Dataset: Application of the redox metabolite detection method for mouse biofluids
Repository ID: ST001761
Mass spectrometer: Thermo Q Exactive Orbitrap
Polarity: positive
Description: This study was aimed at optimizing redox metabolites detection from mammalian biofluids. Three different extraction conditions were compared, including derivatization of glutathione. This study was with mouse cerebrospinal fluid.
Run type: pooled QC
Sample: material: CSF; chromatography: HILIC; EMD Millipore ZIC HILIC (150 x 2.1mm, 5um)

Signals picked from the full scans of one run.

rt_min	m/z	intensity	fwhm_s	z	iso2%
6.24	150.058	1.4e6	12	1	4
6.24	205.097	6.8e5	17	1	-
6.24	164.092	1.9e5	12	-	-
6.27	156.072	3.0e6	14	-	-
6.27	138.049	9.4e5	12	-	-
6.27	133.032	3.2e5	12	-	-
6.27	158.068	1.4e5	14	-	-
6.30	188.071	7.1e5	17	1	3
6.30	155.069	1.3e5	14	-	-
6.30	242.113	1.3e5	12	-	-
6.32	189.087	9.7e5	11	1	-
6.32	203.103	8.1e5	18	1	-
6.32	130.050	4.6e5	14	1	-
6.32	172.060	2.2e5	17	-	-
6.32	211.069	2.2e5	11	-	-
6.32	102.055	2.0e5	27	-	-
6.35	114.091	5.2e5	51	-	-
6.35	139.050	3.4e5	6	-	-
6.40	170.970	4.8e5	14	-	-
6.40	233.003	1.3e5	15	-	-
6.45	74.096	3.4e6	14	-	-
6.45	139.050	8.0e5	11	1	-
6.45	414.005	1.3e5	6	-	-
6.55	114.091	4.7e5	6	-	-
6.55	244.092	2.5e5	21	1	-
6.57	74.096	3.4e6	18	-	-
6.57	135.101	4.1e5	9	-	-
6.57	112.050	2.4e5	20	-	-
6.57	159.076	1.5e5	20	-	-
6.57	141.066	1.3e5	20	-	-
6.57	204.087	1.2e5	108	-	-
6.72	135.102	4.0e5	20	-	-
6.75	229.154	2.4e5	21	1	-
6.75	185.165	1.4e5	38	1	-
6.77	74.096	2.9e6	12	-	-
6.77	174.998	4.4e5	23	1	-
6.77	451.007	2.1e5	23	1	-
6.80	114.091	4.7e5	23	-	-
6.90	217.082	3.0e5	18	1	-
7.00	74.096	4.3e6	17	-	-
7.00	135.102	4.3e5	20	-	-
7.00	203.139	1.1e5	17	-	-
7.12	124.100	8.8e5	18	-	-
7.12	120.065	8.2e5	23	1	-
7.12	170.092	5.0e5	18	1	-
7.12	118.086	3.7e5	20	1	-
7.12	77.091	1.9e5	18	-	-
7.12	128.953	1.9e5	45	-	-
7.20	74.096	3.2e6	12	-	-
7.23	414.005	7.2e5	6	-	-
7.23	238.099	4.9e5	6	-	-
7.23	240.096	1.5e5	6	-	-
7.23	277.199	1.3e5	283	-	-
7.23	185.092	1.3e5	8	-	-
7.23	113.107	1.2e5	33	-	-
7.33	263.076	1.3e5	26	-	-
7.35	130.159	1.5e6	116	1	-
7.35	230.027	7.7e5	24	-	-
7.35	225.071	4.8e5	23	1	-
7.35	190.034	4.0e5	24	1	-
7.35	150.998	1.5e5	17	-	-
7.38	135.101	4.2e5	12	-	-
7.38	208.045	2.9e5	26	-	-
7.38	253.103	2.5e5	21	1	-
7.38	144.029	1.1e5	26	-	-
7.40	74.096	4.0e6	6	-	-
7.43	122.084	7.1e6	12	-	-
7.45	116.071	2.8e5	17	-	-
7.45	121.081	2.5e5	15	-	-
7.45	75.076	2.3e5	15	-	-
7.45	217.082	2.0e5	21	-	-
7.48	118.123	4.6e5	26	1	-
7.48	247.092	2.0e5	20	-	-
7.48	136.076	1.8e5	23	1	-
7.50	182.081	9.5e5	20	-	-
7.53	165.054	2.4e5	18	-	-
7.53	191.105	1.5e5	17	-	-
7.58	74.096	5.2e6	15	-	-
7.58	192.108	2.5e6	18	-	-
7.58	414.005	1.6e6	6	-	-
7.58	238.099	7.1e5	6	1	34
7.58	171.113	6.1e5	195	-	-
7.58	174.085	4.9e5	20	-	-
7.58	145.099	4.7e5	18	-	-
7.58	139.123	2.6e5	6	-	-
7.58	185.092	2.1e5	6	-	-
7.58	221.110	1.9e5	8	-	-
7.58	189.123	1.7e5	18	-	-
7.58	111.092	1.6e5	6	-	-
7.58	130.067	1.4e5	18	-	-
7.60	256.092	1.8e5	21	-	-
7.63	236.014	5.9e5	24	1	-
7.70	74.096	4.5e6	6	-	-
7.70	414.005	8.9e5	6	-	-
7.70	238.099	3.9e5	6	-	-
7.70	189.087	1.7e5	20	-	-
7.70	240.096	1.4e5	6	-	-
7.70	185.092	1.3e5	6	-	-
7.75	122.081	5.6e5	20	1	-
7.75	135.101	4.3e5	11	-	-
